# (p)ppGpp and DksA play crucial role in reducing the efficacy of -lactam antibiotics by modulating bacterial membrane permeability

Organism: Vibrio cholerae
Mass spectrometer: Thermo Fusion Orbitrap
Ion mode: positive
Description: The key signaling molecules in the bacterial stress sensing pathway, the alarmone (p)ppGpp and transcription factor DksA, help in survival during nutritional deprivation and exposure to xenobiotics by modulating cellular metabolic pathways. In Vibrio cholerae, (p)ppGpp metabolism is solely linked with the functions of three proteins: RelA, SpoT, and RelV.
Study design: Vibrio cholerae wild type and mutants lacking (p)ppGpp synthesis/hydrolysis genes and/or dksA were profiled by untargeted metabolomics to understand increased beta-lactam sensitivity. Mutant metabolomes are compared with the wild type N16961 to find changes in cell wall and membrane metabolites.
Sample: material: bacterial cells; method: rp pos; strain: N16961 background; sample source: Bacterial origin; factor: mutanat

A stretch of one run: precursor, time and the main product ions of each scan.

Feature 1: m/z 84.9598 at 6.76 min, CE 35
mz_values = [53.9135,78.3874,82.0907]
intensity_values = [81,90,100]

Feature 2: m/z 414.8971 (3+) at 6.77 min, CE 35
mz_values = [56.0499,61.0109,70.0656,74.0605,84.0813,86.0969,104.0534,116.0712,129.1027,140.0711,172.1162,185.0927,197.1290,203.1034,215.1397,217.1377,218.1422,226.1559,231.0984,245.1325,326.1714,384.7367,398.8972,399.2317,399.5667,414.8996,430.2307,499.7816,500.2832,500.7848,540.3128,547.3185,556.3235,556.8248,557.3281,655.3799]
intensity_values = [25,16,61,27,25,87,95,90,37,6,46,7,10,32,10,87,8,18,34,15,9,10,21,11,9,9,7,100,54,17,20,7,66,42,11,13]

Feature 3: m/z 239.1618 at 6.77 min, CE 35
mz_values = [73.0474,75.9608,129.1720,196.0063,239.1626]
intensity_values = [40,32,36,35,100]

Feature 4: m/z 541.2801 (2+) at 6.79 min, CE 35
mz_values = [72.0812,74.0604,84.0810,86.0967,87.0556,120.0659,120.0813,129.1028,173.5357,186.1243,202.0824,217.0827,219.1500,220.1536,235.0930,247.1454,262.1200,268.0949,285.1207,301.1522,361.1883,363.1891,414.2366,420.2111,481.7519,482.2540,523.2744,532.2762,532.7723,533.2946,541.2826,634.3469,721.3758,835.4171,836.4185,917.5388]
intensity_values = [84,9,11,10,8,16,100,35,16,22,5,5,70,7,12,38,8,4,6,9,9,9,5,28,8,6,5,16,10,9,55,8,8,11,5,4]

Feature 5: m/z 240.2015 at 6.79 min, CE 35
mz_values = [51.9342,52.9945,54.0797,61.0553,106.1101,112.1174,134.1710,190.2174,240.2015]
intensity_values = [36,40,45,39,40,36,40,36,100]

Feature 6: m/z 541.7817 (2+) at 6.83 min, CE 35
mz_values = [56.7606,72.0812,74.0604,79.8987,80.7051,84.0811,86.0967,95.6937,120.0814,121.0844,129.1028,133.6466,186.1246,194.0853,202.0829,211.3213,217.0827,219.1501,220.1533,247.1447,303.7967,357.9736,361.1887,403.6123,421.2149,437.1287,482.2545,492.5843,517.6653,532.7763,541.7834,688.0493,695.5372,835.4200,1041.3108,1074.3289]
intensity_values = [8,87,11,8,9,15,14,8,100,14,41,10,22,8,16,9,11,59,15,32,9,8,19,8,11,8,13,10,8,23,26,8,9,12,9,10]

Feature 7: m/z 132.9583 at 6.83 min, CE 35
mz_values = [58.0449,68.9826,70.0246,73.0651,86.9932,101.0087,105.0038,113.1438,119.0194]
intensity_values = [12,65,10,100,81,17,79,11,37]

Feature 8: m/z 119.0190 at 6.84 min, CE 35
mz_values = [62.0771,70.9473,72.0811,73.0479]
intensity_values = [86,100,97,100]

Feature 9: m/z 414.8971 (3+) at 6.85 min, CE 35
mz_values = [56.0497,61.0109,70.0655,74.0602,84.0810,86.0969,104.0533,116.0711,129.1027,140.0709,172.1159,197.1293,203.1030,217.1376,226.1551,231.0981,245.1327,326.1723,328.1934,344.1822,384.7368,398.8967,399.2321,399.5662,409.2250,414.8981,499.7811,500.2843,500.7841,540.3158,556.3239,556.8259,557.3279,655.3818,656.3777,696.2833]
intensity_values = [24,16,70,18,20,62,90,82,41,9,43,15,25,100,13,35,14,14,7,12,10,14,19,8,9,13,73,45,13,20,62,35,10,10,8,7]

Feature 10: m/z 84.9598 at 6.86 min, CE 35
mz_values = [58.7050,62.2757,64.6227,67.3171,69.5643,71.9258,72.9042,80.2132]
intensity_values = [90,83,86,91,100,94,80,78]

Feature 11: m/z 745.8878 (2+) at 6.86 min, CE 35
mz_values = [75.2148,79.0629,84.6544,86.0967,89.6536,114.3048,120.0812,122.4439,165.0808,200.1504,217.0824,219.1501,233.6929,234.8289,238.0617,247.1448,283.0691,345.7527,605.5888,1266.1469,1282.9528]
intensity_values = [42,35,34,72,37,40,80,39,35,38,51,95,42,39,40,100,36,40,44,45,55]

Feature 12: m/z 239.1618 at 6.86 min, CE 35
mz_values = [73.0471,87.9381,164.7970,239.1625]
intensity_values = [34,31,35,100]
